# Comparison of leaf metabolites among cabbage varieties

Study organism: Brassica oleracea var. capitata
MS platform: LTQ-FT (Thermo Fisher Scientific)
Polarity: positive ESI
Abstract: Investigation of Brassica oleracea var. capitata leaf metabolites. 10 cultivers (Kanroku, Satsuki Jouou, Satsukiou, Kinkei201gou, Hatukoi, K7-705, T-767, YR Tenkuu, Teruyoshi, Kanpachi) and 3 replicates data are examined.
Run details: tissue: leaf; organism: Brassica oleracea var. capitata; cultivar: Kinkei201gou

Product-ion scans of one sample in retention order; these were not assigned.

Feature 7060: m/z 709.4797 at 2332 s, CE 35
597.457,100 579.468,3 561.502,2

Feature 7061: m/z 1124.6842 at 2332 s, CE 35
1106.640,25 1105.702,21 1096.683,4 1095.575,4 1066.641,100 1065.676,94 1038.587,3 1037.600,5 995.567,6 994.565,9 863.446,2

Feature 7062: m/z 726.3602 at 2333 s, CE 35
708.461,52 707.279,56 694.043,8 685.489,14 681.514,20 680.296,9 665.463,11 658.159,18 654.350,25 642.622,57 628.637,26 627.250,43 614.394,58 613.515,100 612.520,26 597.342,25 596.621,8 595.406,13 564.880,14 561.635,23 446.198,12 445.298,24 414.945,35 390.175,9 349.304,36 333.080,9 329.324,19 317.321,18 273.134,10 251.051,14 225.264,9

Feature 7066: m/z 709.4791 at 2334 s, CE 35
691.599,3 597.428,100 596.306,7 579.550,2 317.282,2

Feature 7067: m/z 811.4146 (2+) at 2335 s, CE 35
1222.521,7 1221.495,7 1166.607,4 1165.540,14 1164.581,16 1066.487,6 1065.432,7 995.468,2 994.574,5 801.736,10 793.938,4 793.174,11 789.125,5 788.182,22 780.145,2 736.998,100 736.322,39 728.496,3 727.727,5 723.518,4 722.699,15 680.941,11 680.140,58 671.334,3 666.918,4 666.120,14 538.383,2 439.136,2 308.303,4

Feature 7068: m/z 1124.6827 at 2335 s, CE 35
1106.651,25 1105.671,22 1096.664,4 1095.649,4 1066.614,97 1065.613,100 1038.667,4 1037.677,3 995.631,7 994.533,8 864.516,2 863.509,3

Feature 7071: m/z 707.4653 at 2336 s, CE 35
689.405,3 613.349,6 595.465,100 521.557,2

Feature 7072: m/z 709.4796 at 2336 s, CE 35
691.443,4 597.403,100 579.554,3

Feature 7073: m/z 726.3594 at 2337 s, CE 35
709.561,34 708.532,19 707.384,62 697.727,10 668.020,28 628.572,5 627.482,100 614.631,25 613.856,78 612.466,30 609.260,46 596.439,35 588.125,14 580.462,13 556.152,9 553.530,7 540.560,33 514.320,29 466.374,5 432.876,6 396.363,8 395.300,33 351.036,9 341.315,20 333.094,11 279.202,86 252.993,16

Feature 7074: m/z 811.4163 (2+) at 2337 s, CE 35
1222.681,8 1221.589,7 1166.569,4 1165.535,15 1164.492,17 1066.574,5 1065.534,8 995.560,3 994.442,5 802.027,7 801.245,3 794.921,3 793.865,7 793.196,9 789.059,8 788.156,20 737.882,3 736.990,100 736.323,61 728.004,7 723.595,4 722.638,15 680.966,13 680.128,67 666.940,5 666.085,16 456.250,2 308.167,2

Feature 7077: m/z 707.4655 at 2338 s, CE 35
689.430,5 613.506,6 609.409,3 595.461,100 577.587,3 539.639,2

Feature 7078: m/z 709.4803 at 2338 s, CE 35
611.363,2 597.393,100 595.829,3 579.440,2

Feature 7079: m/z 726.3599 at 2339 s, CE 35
711.075,4 708.128,100 703.022,4 697.302,11 689.782,9 680.399,3 673.950,5 671.237,3 670.477,11 652.434,8 628.593,18 627.431,39 625.721,8 614.299,44 613.351,75 609.579,16 596.353,46 584.648,8 540.532,10 468.549,10 465.074,3 428.275,4 359.077,8 333.122,22 319.158,4 315.141,24 311.329,5 206.226,2

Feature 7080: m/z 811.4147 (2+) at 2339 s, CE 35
1222.542,5 1221.517,6 1166.689,3 1165.644,11 1164.556,14 1067.447,2 1066.476,5 1065.465,5 994.440,3 801.857,7 794.159,4 793.189,6 788.957,4 788.188,15 737.477,24 736.634,100 727.839,3 723.086,12 722.332,4 680.996,14 680.105,47 667.027,2 666.175,14 456.224,2 308.150,2

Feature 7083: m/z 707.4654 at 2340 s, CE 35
689.416,3 675.502,3 613.541,6 609.374,2 595.525,100 559.587,3 539.610,3 521.478,2

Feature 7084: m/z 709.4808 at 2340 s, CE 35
690.753,2 615.589,2 611.314,4 597.574,100 596.835,25 579.594,3 541.383,2

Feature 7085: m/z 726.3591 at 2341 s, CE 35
707.925,27 707.140,19 694.290,19 676.305,13 628.373,14 627.546,23 615.115,2 614.303,18 613.388,100 610.514,17 609.361,40 602.455,4 600.586,5 596.419,6 594.569,7 503.834,4 502.841,22 488.026,5 465.189,12 463.029,6 453.861,3 446.327,3 408.226,13 335.317,11 334.376,18 333.397,38 319.118,22 315.105,37 297.705,4

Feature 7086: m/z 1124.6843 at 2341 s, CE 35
1106.646,28 1105.634,19 1096.703,4 1095.662,3 1067.560,2 1066.611,100 1065.689,88 1038.633,3 1037.673,3 995.640,7 994.570,6

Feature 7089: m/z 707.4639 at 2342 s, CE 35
613.522,5 595.524,100 577.509,3 521.423,4

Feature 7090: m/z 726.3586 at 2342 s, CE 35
709.218,20 708.607,33 707.528,47 703.075,14 685.450,14 628.402,17 627.466,64 614.601,48 613.319,25 605.054,7 597.730,51 596.371,100 552.460,7 550.574,23 538.457,12 525.297,24 524.233,7 513.137,6 470.949,16 470.262,6 469.280,14 458.213,14 401.263,14 353.389,8 344.398,22 333.979,6 331.393,10 319.814,10 315.113,8 254.077,6

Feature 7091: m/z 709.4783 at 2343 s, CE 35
691.385,3 611.381,2 597.568,100 596.764,9

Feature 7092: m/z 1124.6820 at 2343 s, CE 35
1106.623,21 1105.677,21 1096.662,4 1095.682,3 1066.631,85 1065.641,100 1038.622,3 1037.647,4 995.672,7 994.557,8

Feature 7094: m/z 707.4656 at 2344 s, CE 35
613.689,7 609.277,2 595.487,100 559.640,3 539.503,3 521.548,2

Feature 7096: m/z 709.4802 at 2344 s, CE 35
691.376,3 615.424,2 611.329,3 597.543,100 596.482,12

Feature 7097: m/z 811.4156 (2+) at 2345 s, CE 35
1358.737,2 1222.617,6 1221.591,5 1166.551,5 1165.562,15 1164.590,13 1066.464,6 1065.484,6 995.399,3 994.419,3 801.744,5 794.680,3 793.480,10 788.907,4 788.194,15 737.477,23 736.680,100 728.425,3 723.605,3 722.764,13 681.077,11 680.223,53 666.884,3 666.166,16 308.258,3

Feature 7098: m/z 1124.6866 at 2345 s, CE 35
1106.686,26 1105.639,18 1096.701,3 1095.650,4 1066.643,100 1065.664,87 1038.687,5 1037.684,2 995.700,8 994.571,6 864.405,2 863.423,2

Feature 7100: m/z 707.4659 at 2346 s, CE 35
613.568,5 595.480,100 577.414,4 559.420,2 521.645,3

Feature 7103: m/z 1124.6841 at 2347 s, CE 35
1106.637,24 1105.632,16 1096.637,4 1095.621,2 1066.635,100 1065.651,67 1038.580,4 1037.647,3 995.591,7 994.571,5

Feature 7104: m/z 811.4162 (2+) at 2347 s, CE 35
1222.552,4 1221.559,4 1166.681,5 1165.614,12 1164.590,13 1066.516,5 1065.476,5 995.511,3 994.468,4 801.850,4 794.103,6 793.232,6 788.377,22 737.505,19 736.702,100 728.116,4 723.404,5 722.655,8 680.979,10 680.128,51 667.042,4 666.150,12 308.181,3

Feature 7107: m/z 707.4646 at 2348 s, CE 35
613.382,4 609.433,3 595.444,100 539.478,2 521.515,3

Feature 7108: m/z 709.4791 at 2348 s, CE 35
597.502,100 596.829,10 579.488,2

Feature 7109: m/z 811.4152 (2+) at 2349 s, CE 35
1222.604,7 1221.650,5 1166.522,4 1165.547,18 1164.494,12 1066.479,6 1065.458,6 995.489,3 994.430,4 801.742,6 794.326,3 793.536,9 788.955,7 788.186,17 737.902,7 736.982,100 736.285,36 728.413,3 727.587,4 723.440,3 722.716,12 681.399,3 680.446,47 679.760,19 666.895,4 666.158,12 538.345,2 456.304,3 308.232,3

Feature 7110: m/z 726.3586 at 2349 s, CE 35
709.561,4 708.318,53 707.585,32 685.130,14 635.376,3 628.368,100 627.633,35 613.467,89 611.725,5 609.260,27 596.359,5 595.670,22 585.383,4 578.122,3 564.535,11 542.432,22 502.480,8 497.347,9 413.133,13 410.334,6 400.414,7 376.167,3 371.411,11 334.305,8 332.199,5 316.848,11 315.326,11 312.371,9

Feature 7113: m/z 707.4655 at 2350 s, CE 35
689.119,2 613.693,3 609.479,5 595.504,100 521.512,3

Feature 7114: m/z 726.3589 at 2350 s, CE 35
708.374,68 707.467,13 685.585,4 683.187,23 663.395,17 646.628,15 631.413,5 628.769,29 627.409,87 614.298,24 613.083,100 609.137,15 596.363,20 582.410,9 577.240,10 570.459,10 564.613,40 557.753,8 534.591,8 475.443,11 469.126,26 415.230,6 374.112,5 372.324,19 333.092,42 329.374,12 318.370,12 315.105,9

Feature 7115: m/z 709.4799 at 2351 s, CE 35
691.485,5 611.462,4 597.443,100 579.392,3

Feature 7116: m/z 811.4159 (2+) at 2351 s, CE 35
1222.474,5 1221.490,4 1166.596,4 1165.541,13 1164.479,12 1066.431,5 1065.423,5 995.465,3 994.369,3 801.678,4 794.009,4 793.319,7 788.631,15 787.825,7 737.523,17 736.676,100 728.520,2 727.851,5 723.547,4 722.700,12 680.914,8 680.126,47 666.981,2 666.107,10 308.203,2

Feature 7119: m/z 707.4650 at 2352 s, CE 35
689.228,4 613.554,9 609.440,2 595.454,100 577.255,4 539.478,3 521.340,3 503.475,3 447.418,2

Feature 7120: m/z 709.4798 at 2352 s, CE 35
691.604,2 690.719,2 597.461,100 596.500,4 397.215,3

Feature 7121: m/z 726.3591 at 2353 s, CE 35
708.370,37 680.517,12 661.865,11 657.293,11 654.434,10 641.650,19 631.354,19 628.524,77 627.501,100 617.307,18 614.540,27 613.578,81 612.380,15 610.399,26 596.239,16 584.267,9 566.254,22 564.476,15 488.207,25 478.994,8 473.271,8 469.236,16 468.229,12 466.983,15 464.876,10 448.962,13 445.397,12 427.856,9 426.091,9 371.225,29 344.303,24 332.990,10 331.670,33 292.127,8 275.211,8 240.247,17
